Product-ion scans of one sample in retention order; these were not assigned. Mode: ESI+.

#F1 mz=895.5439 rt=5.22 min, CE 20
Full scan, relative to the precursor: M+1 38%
* 895.5429 (367)
* 893.5417 (127)
* 834.5204 (40)
* 618.2436 (149)
* 617.2452 (521)
* 616.2447 (999)
* 615.2426 (850)
* 614.2374 (249)
* 586.2182 (52)
* 585.2194 (156)
* 584.2216 (280)
* 583.2198 (202)
* 558.2253 (160)
* 557.2252 (570)
* 556.2263 (994)
* 555.2238 (778)
* 483.1896 (38)
* 482.1938 (46)

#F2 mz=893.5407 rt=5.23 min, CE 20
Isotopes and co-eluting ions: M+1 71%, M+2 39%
* 893.5409 (423)
* 834.5186 (23)
* 833.5167 (33)
* 618.2467 (27)
* 617.2455 (217)
* 616.2442 (519)
* 615.2418 (991)
* 614.2361 (460)
* 585.2209 (66)
* 584.2206 (136)
* 583.2195 (264)
* 582.2123 (32)
* 558.2291 (30)
* 557.2241 (237)
* 556.2255 (503)
* 555.2229 (999)
* 482.1920 (25)
* 481.1869 (51)

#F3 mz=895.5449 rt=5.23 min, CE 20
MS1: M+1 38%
* 895.5433 (368)
* 893.5406 (131)
* 618.2443 (146)
* 617.2446 (470)
* 616.2449 (999)
* 615.2426 (810)
* 614.2380 (237)
* 586.2200 (44)
* 585.2186 (152)
* 584.2205 (260)
* 583.2193 (200)
* 558.2253 (175)
* 557.2240 (569)
* 556.2264 (966)
* 555.2238 (782)
* 483.1886 (36)
* 482.1917 (49)
* 481.1876 (41)

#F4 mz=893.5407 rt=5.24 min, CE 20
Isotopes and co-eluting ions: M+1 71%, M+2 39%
* 893.5424 (399)
* 833.5167 (23)
* 617.2434 (201)
* 616.2440 (502)
* 615.2426 (954)
* 614.2366 (464)
* 585.2199 (72)
* 584.2197 (142)
* 583.2169 (258)
* 582.2114 (33)
* 558.2273 (30)
* 557.2247 (240)
* 556.2264 (500)
* 555.2222 (999)
* 539.2281 (21)
* 482.1905 (29)
* 481.1877 (55)

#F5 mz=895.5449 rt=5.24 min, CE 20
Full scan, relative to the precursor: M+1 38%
* 895.5432 (399)
* 893.5388 (115)
* 834.5222 (43)
* 618.2510 (145)
* 617.2446 (540)
* 616.2451 (999)
* 615.2421 (872)
* 614.2380 (250)
* 586.2109 (40)
* 585.2172 (145)
* 584.2171 (286)
* 583.2168 (216)
* 558.2277 (192)
* 557.2249 (576)
* 556.2257 (993)
* 555.2225 (832)
* 483.1904 (51)
* 482.1901 (79)

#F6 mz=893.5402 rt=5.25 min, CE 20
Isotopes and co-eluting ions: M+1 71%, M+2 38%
* 893.5391 (414)
* 833.5210 (34)
* 618.2436 (26)
* 617.2441 (201)
* 616.2438 (531)
* 615.2426 (999)
* 614.2364 (518)
* 587.2447 (28)
* 585.2209 (62)
* 584.2212 (150)
* 583.2173 (270)
* 582.2118 (37)
* 558.2266 (34)
* 557.2252 (229)
* 556.2265 (507)
* 555.2228 (998)
* 482.1933 (35)
* 481.1861 (53)

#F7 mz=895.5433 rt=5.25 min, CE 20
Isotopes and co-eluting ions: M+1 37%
* 895.5413 (373)
* 893.5416 (138)
* 834.5331 (36)
* 618.2477 (150)
* 617.2441 (511)
* 616.2446 (999)
* 615.2415 (879)
* 614.2367 (247)
* 586.2217 (48)
* 585.2202 (151)
* 584.2182 (293)
* 583.2169 (180)
* 558.2280 (172)
* 557.2227 (557)
* 556.2259 (976)
* 555.2227 (719)
* 483.1920 (50)
* 482.1912 (53)

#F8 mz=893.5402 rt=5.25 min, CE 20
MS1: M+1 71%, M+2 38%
* 893.5388 (446)
* 833.5156 (30)
* 618.2454 (21)
* 617.2437 (202)
* 616.2441 (523)
* 615.2430 (999)
* 614.2358 (508)
* 587.2467 (25)
* 585.2198 (58)
* 584.2177 (135)
* 583.2184 (257)
* 582.2089 (28)
* 558.2296 (32)
* 557.2238 (217)
* 556.2262 (490)
* 555.2231 (969)
* 482.1932 (24)
* 481.1870 (49)

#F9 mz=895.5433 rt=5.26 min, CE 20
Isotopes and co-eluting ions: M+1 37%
* 895.5411 (348)
* 893.5371 (122)
* 618.2457 (138)
* 617.2436 (526)
* 616.2424 (999)
* 615.2421 (860)
* 614.2363 (255)
* 586.2169 (43)
* 585.2189 (132)
* 584.2200 (260)
* 583.2155 (198)
* 558.2245 (174)
* 557.2226 (551)
* 556.2250 (961)
* 555.2219 (736)
* 483.1928 (34)
* 482.1848 (36)
* 481.1866 (35)

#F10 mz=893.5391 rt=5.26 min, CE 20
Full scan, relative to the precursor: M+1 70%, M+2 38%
* 893.5409 (423)
* 834.5226 (26)
* 833.5185 (27)
* 617.2438 (205)
* 616.2435 (546)
* 615.2418 (999)
* 614.2356 (529)
* 587.2468 (25)
* 585.2164 (58)
* 584.2186 (151)
* 583.2175 (273)
* 582.2091 (36)
* 558.2275 (26)
* 557.2260 (241)
* 556.2255 (526)
* 555.2228 (998)
* 482.1898 (34)
* 481.1873 (57)

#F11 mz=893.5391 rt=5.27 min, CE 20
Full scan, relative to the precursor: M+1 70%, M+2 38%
* 893.5396 (444)
* 834.5221 (22)
* 833.5147 (24)
* 617.2449 (222)
* 616.2441 (529)
* 615.2425 (992)
* 614.2365 (544)
* 585.2213 (48)
* 584.2209 (128)
* 583.2193 (260)
* 582.2153 (28)
* 558.2270 (24)
* 557.2255 (254)
* 556.2267 (515)
* 555.2234 (999)
* 539.2260 (29)
* 482.1903 (31)
* 481.1852 (53)

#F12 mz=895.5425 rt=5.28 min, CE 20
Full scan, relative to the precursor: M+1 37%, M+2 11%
* 895.5437 (378)
* 893.5394 (127)
* 834.5150 (37)
* 618.2472 (152)
* 617.2425 (500)
* 616.2445 (999)
* 615.2417 (847)
* 614.2363 (240)
* 586.2145 (52)
* 585.2172 (145)
* 584.2209 (255)
* 583.2160 (204)
* 558.2267 (172)
* 557.2239 (538)
* 556.2258 (948)
* 555.2234 (757)
* 482.1880 (47)
* 481.1863 (41)

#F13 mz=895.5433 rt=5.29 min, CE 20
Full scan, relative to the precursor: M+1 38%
* 895.5457 (392)
* 893.5410 (124)
* 618.2439 (145)
* 617.2462 (520)
* 616.2447 (999)
* 615.2419 (799)
* 614.2352 (272)
* 586.2242 (34)
* 585.2192 (153)
* 584.2214 (264)
* 583.2179 (189)
* 558.2269 (162)
* 557.2244 (557)
* 556.2258 (946)
* 555.2222 (779)
* 483.1962 (30)
* 482.1905 (56)
* 481.1892 (37)

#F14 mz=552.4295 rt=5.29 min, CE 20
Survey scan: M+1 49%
* 552.4242 (171)
* 460.3737 (327)
* 235.1497 (174)
* 223.1445 (232)
* 209.1180 (188)
* 197.1275 (232)
* 187.1476 (355)
* 173.1230 (999)
* 171.1160 (252)
* 159.1165 (240)
* 157.1041 (248)
* 145.1023 (221)
* 133.1012 (180)
* 123.1171 (209)
* 119.0868 (404)
* 109.0994 (161)
* 105.0729 (165)
* 105.0679 (359)

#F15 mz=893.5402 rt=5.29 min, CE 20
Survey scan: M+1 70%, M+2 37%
* 893.5423 (448)
* 834.5253 (24)
* 833.5238 (30)
* 617.2433 (227)
* 616.2458 (552)
* 615.2431 (999)
* 614.2375 (493)
* 585.2372 (24)
* 585.2125 (37)
* 584.2218 (149)
* 583.2178 (264)
* 582.2134 (36)
* 558.2230 (26)
* 557.2253 (246)
* 556.2264 (482)
* 555.2243 (999)
* 482.1917 (27)
* 481.1844 (50)

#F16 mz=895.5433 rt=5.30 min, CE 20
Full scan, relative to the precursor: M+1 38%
* 895.5430 (390)
* 893.5621 (54)
* 893.5242 (76)
* 618.2479 (150)
* 617.2429 (559)
* 616.2440 (999)
* 615.2403 (923)
* 614.2342 (231)
* 586.2213 (45)
* 585.2170 (99)
* 584.2196 (243)
* 583.2160 (243)
* 558.2262 (162)
* 557.2232 (563)
* 556.2251 (988)
* 555.2238 (808)
* 482.1896 (49)
* 481.1866 (47)

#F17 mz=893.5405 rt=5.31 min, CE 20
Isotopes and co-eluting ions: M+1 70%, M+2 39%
* 893.5402 (435)
* 834.5273 (21)
* 833.5112 (29)
* 617.2435 (233)
* 616.2438 (544)
* 615.2430 (999)
* 614.2363 (524)
* 585.2173 (67)
* 584.2170 (158)
* 583.2183 (261)
* 582.2075 (30)
* 558.2220 (29)
* 557.2230 (238)
* 556.2255 (494)
* 555.2227 (946)
* 539.2242 (30)
* 482.1902 (34)
* 481.1857 (43)

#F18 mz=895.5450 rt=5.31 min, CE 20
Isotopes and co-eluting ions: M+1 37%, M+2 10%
* 895.5441 (390)
* 893.5413 (136)
* 835.5267 (27)
* 618.2440 (185)
* 617.2452 (530)
* 616.2427 (993)
* 616.1908 (41)
* 615.2413 (874)
* 614.2375 (274)
* 585.2184 (137)
* 584.2212 (237)
* 583.2181 (221)
* 558.2220 (153)
* 557.2216 (528)
* 556.2249 (999)
* 555.2233 (756)
* 482.1949 (40)
* 481.1870 (38)

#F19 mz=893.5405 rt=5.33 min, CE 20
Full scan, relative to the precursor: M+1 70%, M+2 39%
* 893.5408 (406)
* 833.5252 (28)
* 618.2421 (23)
* 617.2467 (183)
* 616.2481 (512)
* 615.2441 (919)
* 614.2358 (497)
* 587.2493 (25)
* 585.2192 (54)
* 584.2239 (130)
* 583.2189 (247)
* 582.2156 (21)
* 558.2229 (23)
* 557.2249 (236)
* 556.2266 (499)
* 555.2227 (999)
* 539.2318 (23)
* 481.1851 (42)

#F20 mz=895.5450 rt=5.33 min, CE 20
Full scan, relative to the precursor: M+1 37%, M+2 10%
* 895.5428 (373)
* 893.5465 (62)
* 618.2504 (102)
* 618.2269 (70)
* 617.2457 (554)
* 616.2435 (999)
* 615.2446 (788)
* 614.2371 (223)
* 585.2296 (123)
* 585.2043 (40)
* 584.2229 (258)
* 583.2166 (164)
* 558.2339 (109)
* 558.2090 (78)
* 557.2271 (542)
* 556.2261 (967)
* 555.2233 (834)
* 483.1559 (37)

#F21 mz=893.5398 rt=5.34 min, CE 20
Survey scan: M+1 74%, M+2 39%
* 893.5374 (530)
* 833.5043 (23)
* 618.2349 (25)
* 617.2489 (191)
* 616.2454 (450)
* 615.2438 (975)
* 614.2364 (454)
* 586.2264 (20)
* 585.2192 (62)
* 584.2195 (125)
* 583.2184 (249)
* 582.2169 (43)
* 557.2250 (195)
* 556.2289 (495)
* 555.2233 (999)
* 539.2165 (43)
* 482.1895 (29)

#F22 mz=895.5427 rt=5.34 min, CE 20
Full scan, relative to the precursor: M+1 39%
* 895.5458 (408)
* 893.5444 (121)
* 618.2451 (140)
* 617.2538 (283)
* 617.2292 (234)
* 616.2455 (999)
* 615.2390 (938)
* 614.2502 (179)
* 614.2258 (220)
* 585.2313 (99)
* 585.2069 (57)
* 584.2183 (202)
* 583.2147 (161)
* 558.2430 (93)
* 558.2171 (65)
* 557.2267 (684)
* 556.2297 (932)
* 555.2283 (843)

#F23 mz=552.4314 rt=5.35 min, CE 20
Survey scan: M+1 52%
* 461.3756 (498)
* 460.3720 (904)
* 203.1780 (451)
* 175.1502 (570)
* 175.1033 (485)
* 173.1306 (645)
* 159.1117 (999)
* 157.1021 (683)
* 147.1165 (634)
* 146.1103 (485)
* 145.1019 (587)
* 143.0895 (819)
* 133.1032 (495)
* 123.1180 (498)
* 121.0981 (784)
* 120.0906 (588)
* 119.0862 (999)
* 105.0692 (436)

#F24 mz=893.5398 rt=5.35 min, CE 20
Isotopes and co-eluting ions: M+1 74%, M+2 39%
* 893.5381 (493)
* 833.5257 (20)
* 618.2583 (28)
* 617.2709 (50)
* 617.2392 (122)
* 616.2417 (499)
* 615.2432 (999)
* 614.2365 (480)
* 587.2711 (32)
* 585.2040 (32)
* 584.2238 (101)
* 583.2152 (238)
* 582.2016 (25)
* 557.2298 (203)
* 556.2289 (563)
* 555.2224 (998)
* 482.1985 (32)
* 481.1790 (37)

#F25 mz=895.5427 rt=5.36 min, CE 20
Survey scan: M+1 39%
* 895.5507 (246)
* 893.5424 (105)
* 618.2548 (79)
* 618.2233 (64)
* 617.2421 (533)
* 616.2448 (766)
* 615.2397 (999)
* 614.2382 (180)
* 586.2271 (97)
* 585.2193 (117)
* 584.2200 (240)
* 583.2310 (70)
* 583.2025 (76)
* 558.2338 (62)
* 558.2095 (65)
* 557.2253 (530)
* 556.2264 (985)
* 555.2256 (811)

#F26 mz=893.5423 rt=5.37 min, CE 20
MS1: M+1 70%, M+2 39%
* 893.5458 (331)
* 834.4995 (103)
* 618.2492 (42)
* 617.2433 (196)
* 616.2475 (457)
* 615.2432 (857)
* 615.2052 (102)
* 614.2422 (470)
* 585.2216 (55)
* 584.2404 (45)
* 584.2050 (57)
* 583.2177 (270)
* 557.2361 (138)
* 557.2050 (118)
* 557.1797 (31)
* 556.2305 (660)
* 555.2228 (999)
* 482.1919 (37)

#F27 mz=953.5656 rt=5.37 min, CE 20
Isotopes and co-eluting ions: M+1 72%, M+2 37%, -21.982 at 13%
* 953.5742 (253)
* 894.5296 (90)
* 866.5494 (76)
* 821.5182 (68)
* 675.2609 (138)
* 631.2311 (185)
* 630.2231 (506)
* 629.2179 (999)
* 617.2484 (58)
* 616.2470 (197)
* 615.2593 (151)
* 615.2343 (149)
* 601.2332 (95)
* 589.2642 (118)
* 588.2612 (364)
* 555.1897 (65)
* 544.2353 (88)
* 543.2017 (73)

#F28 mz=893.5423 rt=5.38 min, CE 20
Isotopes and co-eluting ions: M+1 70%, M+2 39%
* 893.5393 (404)
* 833.4991 (27)
* 617.2325 (216)
* 616.2500 (435)
* 615.2448 (867)
* 614.2354 (348)
* 614.2024 (101)
* 587.2395 (30)
* 585.2150 (82)
* 584.2466 (31)
* 584.2184 (107)
* 583.2406 (68)
* 583.2063 (197)
* 582.2137 (34)
* 557.2245 (96)
* 557.2023 (39)
* 556.2217 (482)
* 555.2243 (999)

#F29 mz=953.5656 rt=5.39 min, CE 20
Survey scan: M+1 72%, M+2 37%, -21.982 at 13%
* 953.5590 (478)
* 676.2778 (177)
* 675.2786 (119)
* 675.2474 (135)
* 631.2187 (193)
* 630.2404 (573)
* 629.2415 (370)
* 629.2205 (999)
* 616.2535 (162)
* 615.2454 (347)
* 601.2217 (108)
* 589.2595 (324)
* 588.2847 (228)
* 588.2537 (604)
* 555.2230 (132)
* 555.1880 (125)
* 543.2416 (147)
* 543.2083 (117)

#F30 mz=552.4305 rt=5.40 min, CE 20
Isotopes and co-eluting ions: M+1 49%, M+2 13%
* 552.4299 (321)
* 460.3741 (592)
* 197.1333 (477)
* 191.1429 (711)
* 187.1531 (308)
* 177.1611 (372)
* 175.1478 (331)
* 173.1341 (845)
* 171.1146 (370)
* 170.0962 (402)
* 159.1136 (374)
* 157.1031 (695)
* 145.1009 (969)
* 133.1021 (723)
* 121.1019 (707)
* 119.0837 (999)
* 109.0987 (348)
* 107.0848 (330)

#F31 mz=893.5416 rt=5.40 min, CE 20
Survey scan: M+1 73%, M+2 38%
* 893.5463 (405)
* 835.5444 (21)
* 617.2444 (288)
* 616.2468 (513)
* 615.2426 (938)
* 614.2587 (91)
* 614.2254 (422)
* 587.2299 (30)
* 584.2142 (90)
* 583.2311 (158)
* 583.2002 (44)
* 582.2046 (23)
* 557.2354 (58)
* 557.2094 (56)
* 556.2243 (402)
* 555.2219 (999)
* 482.1982 (21)
* 481.1925 (37)

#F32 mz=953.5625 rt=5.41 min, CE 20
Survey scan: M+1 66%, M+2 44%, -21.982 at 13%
* 908.5171 (103)
* 907.4916 (183)
* 894.5445 (438)
* 866.5436 (121)
* 821.4988 (170)
* 675.2661 (154)
* 631.2180 (775)
* 630.2220 (514)
* 629.2267 (999)
* 616.2574 (124)
* 616.2271 (98)
* 615.2571 (154)
* 615.2201 (137)
* 601.2383 (261)
* 590.2726 (85)
* 589.2689 (172)
* 588.2552 (472)
* 543.2267 (131)

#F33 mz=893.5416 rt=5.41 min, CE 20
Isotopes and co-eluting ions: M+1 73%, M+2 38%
* 893.5317 (414)
* 617.2479 (194)
* 616.2502 (303)
* 615.2440 (999)
* 615.1964 (179)
* 614.2372 (319)
* 614.2021 (63)
* 586.1940 (106)
* 584.2374 (52)
* 584.2137 (57)
* 583.2245 (66)
* 582.2228 (53)
* 557.2482 (80)
* 557.2240 (172)
* 557.1965 (115)
* 556.2308 (549)
* 555.2192 (867)
* 539.2111 (81)

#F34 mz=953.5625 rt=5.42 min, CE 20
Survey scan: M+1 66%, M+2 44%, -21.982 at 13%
* 953.5548 (355)
* 894.5406 (155)
* 869.5704 (133)
* 821.5070 (182)
* 676.2812 (267)
* 674.2656 (146)
* 674.2153 (141)
* 644.7764 (137)
* 631.2004 (147)
* 630.2368 (280)
* 630.1962 (216)
* 629.2240 (999)
* 629.1857 (253)
* 616.2408 (159)
* 615.2624 (162)
* 589.2645 (308)
* 588.2595 (329)
* 496.1718 (326)

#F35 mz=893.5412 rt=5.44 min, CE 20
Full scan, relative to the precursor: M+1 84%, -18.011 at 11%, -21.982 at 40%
* 893.5505 (568)
* 617.2561 (147)
* 617.2308 (99)
* 616.2421 (430)
* 615.2646 (682)
* 615.2359 (603)
* 614.2925 (42)
* 614.2297 (539)
* 585.2216 (49)
* 584.2320 (140)
* 583.2380 (52)
* 583.2166 (95)
* 557.2122 (202)
* 556.2294 (408)
* 556.2040 (214)
* 555.2263 (999)
* 537.2338 (371)
* 482.1900 (44)

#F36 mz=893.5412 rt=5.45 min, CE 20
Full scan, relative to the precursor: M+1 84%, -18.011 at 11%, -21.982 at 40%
* 752.3653 (78)
* 617.2259 (110)
* 616.2605 (305)
* 616.2236 (91)
* 615.2484 (999)
* 614.2316 (397)
* 584.2385 (85)
* 584.1921 (52)
* 583.2352 (233)
* 583.2126 (199)
* 583.1884 (56)
* 582.2131 (82)
* 557.2361 (197)
* 557.2034 (82)
* 556.2380 (244)
* 556.1979 (167)
* 555.2249 (867)
* 527.2143 (57)

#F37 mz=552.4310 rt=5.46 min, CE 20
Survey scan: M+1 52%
* 552.4297 (466)
* 460.3579 (337)
* 327.2897 (470)
* 191.1424 (352)
* 187.1532 (429)
* 183.1203 (400)
* 177.1671 (290)
* 171.1109 (298)
* 161.1345 (315)
* 159.1184 (335)
* 157.1039 (497)
* 145.1052 (681)
* 145.0973 (457)
* 143.0925 (999)
* 133.1040 (497)
* 131.0867 (343)
* 121.0997 (766)
* 105.0713 (708)

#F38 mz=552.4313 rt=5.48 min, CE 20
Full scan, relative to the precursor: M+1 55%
* 460.3710 (600)
* 197.1331 (572)
* 183.1158 (411)
* 171.1099 (360)
* 169.1065 (487)
* 169.0895 (999)
* 159.1126 (405)
* 157.1094 (741)
* 157.0991 (683)
* 145.0928 (680)
* 144.0945 (612)
* 143.0838 (385)
* 135.1207 (353)
* 133.1038 (466)
* 121.1025 (776)
* 121.0948 (402)
* 119.0872 (587)
* 105.0720 (403)

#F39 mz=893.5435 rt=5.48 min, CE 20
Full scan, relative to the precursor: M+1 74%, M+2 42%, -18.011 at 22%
* 893.5438 (391)
* 617.2488 (190)
* 617.2098 (68)
* 616.2672 (87)
* 616.2366 (404)
* 615.2477 (734)
* 615.0269 (106)
* 614.2385 (857)
* 613.2373 (32)
* 584.2308 (141)
* 583.2371 (80)
* 583.2101 (84)
* 582.2006 (92)
* 557.2288 (155)
* 556.2282 (296)
* 555.2233 (999)
* 483.1880 (34)
* 481.1878 (109)

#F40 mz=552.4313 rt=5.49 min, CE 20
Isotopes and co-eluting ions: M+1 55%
* 462.1823 (569)
* 460.3776 (619)
* 460.3567 (433)
* 239.1792 (482)
* 218.1762 (617)
* 209.1282 (541)
* 201.1685 (406)
* 197.1291 (464)
* 185.1355 (839)
* 183.1203 (449)
* 177.1673 (416)
* 171.1176 (999)
* 157.0974 (753)
* 147.1197 (416)
* 133.0983 (457)
* 121.1011 (512)
* 119.0867 (879)
* 105.0716 (959)

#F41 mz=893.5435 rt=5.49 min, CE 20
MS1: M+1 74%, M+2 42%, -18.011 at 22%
* 893.5384 (238)
* 625.4671 (29)
* 617.2488 (110)
* 617.2200 (69)
* 616.2421 (631)
* 616.1666 (25)
* 615.2404 (999)
* 614.2514 (421)
* 614.2272 (764)
* 584.2221 (62)
* 583.2148 (58)
* 583.1902 (37)
* 557.2563 (22)
* 557.2224 (117)
* 556.2230 (585)
* 555.2214 (911)
* 482.1840 (24)
* 481.1853 (34)

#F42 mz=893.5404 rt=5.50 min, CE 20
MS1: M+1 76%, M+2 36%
* 893.5448 (158)
* 617.2456 (143)
* 616.2416 (522)
* 615.2390 (941)
* 614.2340 (999)
* 583.2300 (29)
* 557.2245 (147)
* 556.2224 (346)
* 555.2213 (680)
* 482.1920 (22)
* 481.1888 (60)
* 481.1708 (25)

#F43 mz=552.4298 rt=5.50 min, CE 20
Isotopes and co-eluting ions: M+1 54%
* 223.1379 (265)
* 222.1389 (294)
* 211.1460 (999)
* 184.1263 (612)
* 173.1341 (339)
* 170.1094 (403)
* 157.0947 (294)
* 146.1058 (311)
* 145.1043 (586)
* 143.0835 (373)
* 133.0973 (300)
* 123.1150 (506)
* 121.1027 (588)
* 121.0944 (345)
* 120.0935 (360)
* 119.0862 (661)
* 109.1047 (499)
* 107.0888 (424)

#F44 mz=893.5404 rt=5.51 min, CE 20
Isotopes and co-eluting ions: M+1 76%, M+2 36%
* 893.5413 (201)
* 617.2463 (115)
* 616.2422 (442)
* 615.2407 (858)
* 614.2354 (999)
* 583.2278 (24)
* 557.2261 (141)
* 556.2246 (300)
* 555.2224 (644)
* 482.1952 (42)
* 481.1846 (44)

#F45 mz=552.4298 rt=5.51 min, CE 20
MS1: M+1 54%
* 460.3645 (503)
* 256.1617 (503)
* 225.1605 (417)
* 218.1610 (992)
* 209.1345 (471)
* 197.1372 (694)
* 195.1209 (413)
* 191.1410 (536)
* 177.1646 (518)
* 173.1325 (485)
* 161.1336 (739)
* 157.0978 (428)
* 157.0855 (501)
* 147.1178 (704)
* 145.0940 (394)
* 121.1010 (592)
* 119.0891 (999)
* 107.0859 (521)

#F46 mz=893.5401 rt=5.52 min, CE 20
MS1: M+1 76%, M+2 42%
* 893.5395 (189)
* 617.2440 (134)
* 616.2422 (469)
* 615.2399 (948)
* 614.2358 (999)
* 583.2138 (21)
* 557.2218 (174)
* 556.2268 (399)
* 555.2220 (683)
* 482.1883 (26)
* 481.1876 (55)

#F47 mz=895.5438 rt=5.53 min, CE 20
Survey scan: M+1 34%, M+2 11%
* 895.5478 (111)
* 893.5348 (31)
* 834.5267 (21)
* 618.2521 (45)
* 618.2245 (26)
* 617.2421 (318)
* 616.2427 (853)
* 615.2394 (999)
* 614.2357 (543)
* 583.2192 (22)
* 558.2296 (59)
* 557.2239 (313)
* 556.2260 (592)
* 555.2247 (417)
* 483.1923 (34)
* 482.1838 (60)
* 481.1857 (57)

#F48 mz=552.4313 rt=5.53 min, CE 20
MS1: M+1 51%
* 303.1931 (241)
* 189.1262 (250)
* 187.1531 (244)
* 177.1644 (192)
* 173.1374 (304)
* 173.1248 (197)
* 171.1199 (418)
* 159.1178 (613)
* 158.0993 (999)
* 157.1047 (263)
* 156.0931 (190)
* 147.0035 (328)
* 146.1083 (222)
* 145.1002 (211)
* 133.1026 (313)
* 121.1032 (415)
* 119.0853 (415)
* 105.0686 (313)

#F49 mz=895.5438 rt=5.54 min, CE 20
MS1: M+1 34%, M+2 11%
* 895.5505 (112)
* 893.5350 (29)
* 618.2532 (78)
* 617.2422 (260)
* 616.2430 (719)
* 615.2424 (999)
* 614.2360 (493)
* 583.2105 (23)
* 558.2372 (41)
* 558.2167 (46)
* 557.2241 (306)
* 556.2268 (573)
* 555.2208 (412)
* 483.1891 (20)
* 482.1936 (39)
* 481.1847 (53)

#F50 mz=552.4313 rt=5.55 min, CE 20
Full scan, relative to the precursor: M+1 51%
* 460.3865 (493)
* 460.3494 (464)
* 438.3092 (429)
* 235.1411 (539)
* 218.1651 (429)
* 210.1404 (281)
* 204.1857 (446)
* 199.1502 (442)
* 185.1381 (999)
* 171.1147 (325)
* 157.1031 (369)
* 149.1370 (285)
* 145.1019 (379)
* 133.1010 (295)
* 133.0658 (322)
* 121.1026 (497)
* 119.0870 (766)
* 119.0815 (311)

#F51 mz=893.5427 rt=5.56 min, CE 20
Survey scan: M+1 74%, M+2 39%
* 893.5440 (180)
* 617.2446 (147)
* 616.2444 (470)
* 615.2420 (983)
* 614.2382 (999)
* 557.2273 (143)
* 556.2280 (371)
* 555.2244 (642)
* 482.1891 (32)
* 481.1939 (48)
* 481.1756 (20)

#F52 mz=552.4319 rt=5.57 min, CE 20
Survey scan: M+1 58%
* 461.3904 (999)
* 377.2815 (392)
* 253.2001 (368)
* 249.1694 (331)
* 215.1463 (341)
* 211.1565 (822)
* 209.1439 (392)
* 207.1053 (355)
* 186.1293 (361)
* 171.1147 (328)
* 159.1166 (549)
* 157.1023 (655)
* 133.1007 (300)
* 133.0700 (331)
* 121.1033 (754)
* 119.0806 (399)
* 109.1048 (320)
* 107.0845 (406)

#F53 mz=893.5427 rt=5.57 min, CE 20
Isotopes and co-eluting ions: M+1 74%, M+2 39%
* 893.5389 (204)
* 617.2416 (133)
* 616.2437 (429)
* 615.2423 (991)
* 614.2363 (999)
* 583.2198 (26)
* 582.2064 (21)
* 558.2275 (21)
* 557.2258 (159)
* 556.2280 (358)
* 555.2233 (658)
* 482.1902 (28)
* 481.1863 (60)

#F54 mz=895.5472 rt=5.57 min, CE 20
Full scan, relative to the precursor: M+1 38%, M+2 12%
* 895.5451 (131)
* 893.5237 (26)
* 618.2499 (60)
* 618.2217 (22)
* 617.2422 (280)
* 616.2432 (778)
* 615.2404 (999)
* 614.2367 (472)
* 584.2208 (27)
* 558.2292 (92)
* 557.2286 (266)
* 556.2281 (522)
* 555.2248 (373)
* 482.1917 (51)
* 481.1933 (38)

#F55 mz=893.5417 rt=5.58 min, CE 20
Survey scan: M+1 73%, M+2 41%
* 893.5442 (202)
* 617.2481 (127)
* 616.2418 (423)
* 615.2423 (855)
* 614.2373 (999)
* 583.2271 (29)
* 582.2180 (27)
* 557.2292 (125)
* 557.2057 (47)
* 556.2265 (419)
* 555.2253 (700)
* 482.1949 (40)
* 481.1962 (32)
* 481.1759 (33)

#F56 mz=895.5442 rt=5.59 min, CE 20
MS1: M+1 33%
* 893.5452 (41)
* 618.2389 (62)
* 618.1946 (24)
* 617.2443 (367)
* 616.2430 (805)
* 615.2404 (999)
* 614.2375 (457)
* 558.2474 (21)
* 558.2158 (75)
* 557.2255 (283)
* 556.2281 (595)
* 555.2259 (377)
* 555.1829 (28)
* 542.1969 (30)
* 483.1790 (25)
* 482.1956 (42)
* 481.2078 (28)
* 481.1738 (53)

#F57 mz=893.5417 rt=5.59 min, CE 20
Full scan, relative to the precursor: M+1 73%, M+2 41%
* 893.5405 (204)
* 617.2487 (144)
* 616.2430 (439)
* 615.2419 (844)
* 614.2365 (999)
* 583.2132 (22)
* 557.2269 (143)
* 556.2283 (290)
* 555.2237 (605)
* 482.1910 (21)
* 481.1935 (58)

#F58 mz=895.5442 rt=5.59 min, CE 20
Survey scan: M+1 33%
* 893.5444 (34)
* 618.2679 (27)
* 618.2401 (97)
* 617.2433 (347)
* 616.2381 (864)
* 615.2427 (999)
* 614.2607 (125)
* 614.2363 (373)
* 583.2054 (63)
* 558.2288 (84)
* 558.1835 (26)
* 557.2316 (300)
* 556.2238 (465)
* 555.2234 (477)
* 483.1824 (28)
* 482.1901 (38)
* 481.1915 (51)
* 466.4905 (24)

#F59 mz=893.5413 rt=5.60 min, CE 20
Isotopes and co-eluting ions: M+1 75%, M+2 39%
* 893.5408 (193)
* 619.2677 (23)
* 617.2449 (135)
* 616.2416 (417)
* 615.2427 (859)
* 614.2375 (999)
* 557.2197 (163)
* 556.2234 (302)
* 555.2233 (494)
* 482.1930 (37)
* 481.1945 (51)

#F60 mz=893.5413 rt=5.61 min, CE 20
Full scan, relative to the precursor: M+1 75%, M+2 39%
* 893.5396 (192)
* 617.2439 (113)
* 616.2408 (420)
* 615.2447 (854)
* 614.2369 (999)
* 614.1629 (29)
* 583.2229 (31)
* 582.2133 (22)
* 557.2345 (83)
* 557.2061 (37)
* 556.2268 (254)
* 555.2245 (607)
* 483.1914 (21)
* 482.1935 (32)
* 481.1844 (55)

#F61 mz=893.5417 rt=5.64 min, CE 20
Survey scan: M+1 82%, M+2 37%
* 893.5403 (346)
* 617.2417 (134)
* 616.2554 (235)
* 616.2281 (286)
* 615.2590 (660)
* 615.2282 (687)
* 614.2341 (999)
* 584.1891 (31)
* 583.2266 (54)
* 582.2139 (77)
* 557.2462 (69)
* 557.2175 (189)
* 556.2211 (682)
* 555.3867 (32)
* 555.2224 (646)
* 483.1934 (41)
* 482.2295 (59)
* 481.1928 (141)

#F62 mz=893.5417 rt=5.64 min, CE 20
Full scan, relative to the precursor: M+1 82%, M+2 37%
* 893.5437 (233)
* 618.2467 (36)
* 617.2359 (149)
* 616.2611 (223)
* 616.2426 (549)
* 615.2426 (999)
* 614.2438 (780)
* 614.2122 (258)
* 600.3462 (43)
* 583.2162 (64)
* 583.1818 (39)
* 557.2291 (117)
* 556.2431 (98)
* 556.2181 (362)
* 555.2344 (617)
* 555.2002 (294)
* 555.0311 (46)
* 481.1932 (53)

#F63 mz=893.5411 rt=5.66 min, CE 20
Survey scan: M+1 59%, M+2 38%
* 893.5449 (282)
* 834.4981 (30)
* 769.5732 (39)
* 617.2365 (265)
* 616.2531 (484)
* 615.2394 (999)
* 614.2405 (865)
* 614.1669 (52)
* 584.2114 (47)
* 583.2174 (84)
* 558.2328 (49)
* 557.2430 (48)
* 557.2192 (84)
* 556.2274 (411)
* 556.1882 (30)
* 555.2197 (921)
* 497.2002 (39)
* 331.2514 (37)

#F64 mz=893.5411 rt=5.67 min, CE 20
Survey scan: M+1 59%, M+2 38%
* 835.5245 (37)
* 618.2469 (44)
* 617.2262 (57)
* 616.2475 (482)
* 615.2433 (999)
* 614.2432 (612)
* 584.2285 (65)
* 583.2455 (163)
* 583.2181 (59)
* 558.2252 (157)
* 557.2266 (141)
* 556.9799 (67)
* 556.2413 (230)
* 556.2117 (162)
* 555.2253 (673)
* 510.2005 (92)
* 425.7899 (95)
* 146.0986 (35)

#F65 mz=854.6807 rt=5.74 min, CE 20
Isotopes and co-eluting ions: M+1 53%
* 847.2440 (46)
* 398.3892 (198)
* 398.3669 (95)
* 397.3829 (999)
* 395.3784 (279)
* 395.3484 (81)
* 329.2518 (44)
* 283.2427 (46)
* 275.2682 (51)
* 261.2571 (64)
* 235.2453 (52)
* 229.1941 (51)
* 184.0773 (321)
* 184.0675 (243)
* 176.1647 (71)
* 161.1360 (60)
* 151.1356 (55)
* 109.1049 (58)

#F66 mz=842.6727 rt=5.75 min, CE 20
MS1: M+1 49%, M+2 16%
* 700.6236 (20)
* 659.6017 (98)
* 658.6039 (20)
* 385.3852 (23)
* 384.3713 (164)
* 384.3421 (21)
* 383.3698 (296)
* 383.3544 (146)
* 186.0777 (24)
* 185.0713 (21)
* 184.0745 (999)
* 184.0535 (28)
* 161.1318 (24)

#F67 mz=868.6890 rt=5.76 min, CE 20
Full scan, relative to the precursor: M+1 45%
* 685.6266 (50)
* 594.3041 (28)
* 594.2689 (176)
* 593.2781 (999)
* 592.2823 (83)
* 592.2645 (151)
* 534.2626 (28)
* 534.2476 (63)
* 533.2603 (446)
* 427.3982 (71)
* 409.3863 (92)
* 387.2943 (39)
* 254.1468 (31)
* 205.1948 (42)
* 191.1702 (102)
* 184.0745 (533)
* 184.0663 (223)
* 123.1136 (30)

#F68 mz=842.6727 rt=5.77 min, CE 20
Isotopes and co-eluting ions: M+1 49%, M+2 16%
* 842.6727 (200)
* 659.5766 (71)
* 385.3723 (42)
* 384.3792 (122)
* 384.3594 (88)
* 383.3677 (703)
* 371.2654 (29)
* 301.2919 (40)
* 285.2606 (24)
* 257.2251 (27)
* 185.0732 (63)
* 185.0613 (37)
* 184.0733 (999)
* 161.1313 (28)
* 147.1194 (68)
* 147.1071 (22)
* 137.1335 (31)
* 135.1173 (42)

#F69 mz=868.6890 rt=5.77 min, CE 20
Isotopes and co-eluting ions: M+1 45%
* 686.6128 (57)
* 594.2922 (181)
* 593.2712 (999)
* 592.2672 (538)
* 533.2560 (564)
* 533.2275 (139)
* 425.3857 (55)
* 410.3833 (100)
* 409.3801 (185)
* 407.2809 (140)
* 243.2180 (55)
* 217.1929 (71)
* 203.1846 (86)
* 189.1708 (85)
* 184.0761 (743)
* 184.0675 (212)
* 177.1635 (76)
* 149.1344 (197)

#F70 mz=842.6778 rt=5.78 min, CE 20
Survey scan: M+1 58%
* 842.6777 (106)
* 659.5992 (43)
* 425.2891 (38)
* 385.3766 (37)
* 384.3721 (290)
* 383.3675 (999)
* 328.3088 (63)
* 263.2448 (41)
* 247.2283 (33)
* 243.2140 (44)
* 217.1544 (107)
* 193.1878 (43)
* 189.1659 (53)
* 185.0805 (32)
* 184.0743 (780)
* 175.1508 (56)
* 161.1298 (99)
* 147.1181 (71)

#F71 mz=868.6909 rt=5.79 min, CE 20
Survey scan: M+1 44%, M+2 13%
* 868.6938 (195)
* 594.3006 (199)
* 594.2748 (163)
* 593.2834 (999)
* 593.2568 (600)
* 592.2651 (611)
* 591.2663 (128)
* 534.2379 (131)
* 533.2618 (610)
* 533.2302 (133)
* 410.3881 (100)
* 409.3857 (546)
* 407.2755 (192)
* 191.1839 (92)
* 189.1643 (120)
* 184.0766 (703)
* 184.0651 (410)
* 123.1218 (163)

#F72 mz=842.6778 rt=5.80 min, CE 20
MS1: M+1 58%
* 659.6183 (28)
* 659.5815 (71)
* 407.2893 (30)
* 385.3737 (61)
* 384.3708 (255)
* 384.3532 (51)
* 383.3676 (999)
* 302.2898 (39)
* 301.2837 (32)
* 243.2067 (36)
* 215.1844 (72)
* 184.0730 (916)
* 175.1496 (50)
* 161.1281 (46)
* 149.1327 (47)
* 147.1191 (48)
* 135.1171 (49)
* 109.1052 (33)

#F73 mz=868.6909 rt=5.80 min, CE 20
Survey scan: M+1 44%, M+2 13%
* 868.6817 (389)
* 758.6288 (77)
* 594.2911 (117)
* 593.2787 (828)
* 592.2726 (232)
* 533.2544 (638)
* 532.9004 (87)
* 410.3722 (99)
* 409.3832 (279)
* 245.2230 (65)
* 217.2035 (71)
* 217.1826 (88)
* 191.1794 (112)
* 189.1539 (107)
* 187.1460 (83)
* 184.0728 (999)
* 149.1322 (95)
* 109.1045 (77)

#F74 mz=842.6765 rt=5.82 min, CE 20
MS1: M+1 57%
* 842.6650 (281)
* 660.5784 (45)
* 659.5938 (116)
* 385.3788 (38)
* 384.3698 (365)
* 383.3664 (999)
* 383.3292 (25)
* 257.2196 (51)
* 243.2191 (32)
* 216.1794 (33)
* 213.1751 (28)
* 201.1629 (36)
* 201.1504 (87)
* 189.1660 (89)
* 184.0738 (842)
* 175.1461 (27)
* 149.1331 (50)
* 135.1179 (68)

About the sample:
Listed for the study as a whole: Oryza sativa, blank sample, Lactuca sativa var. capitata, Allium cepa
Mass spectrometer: Waters Xevo G2 Q-Tof
Run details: cultivar: Berkeley; organism: Lactuca sativa var. capitata; tissue: leaf, stem
Project: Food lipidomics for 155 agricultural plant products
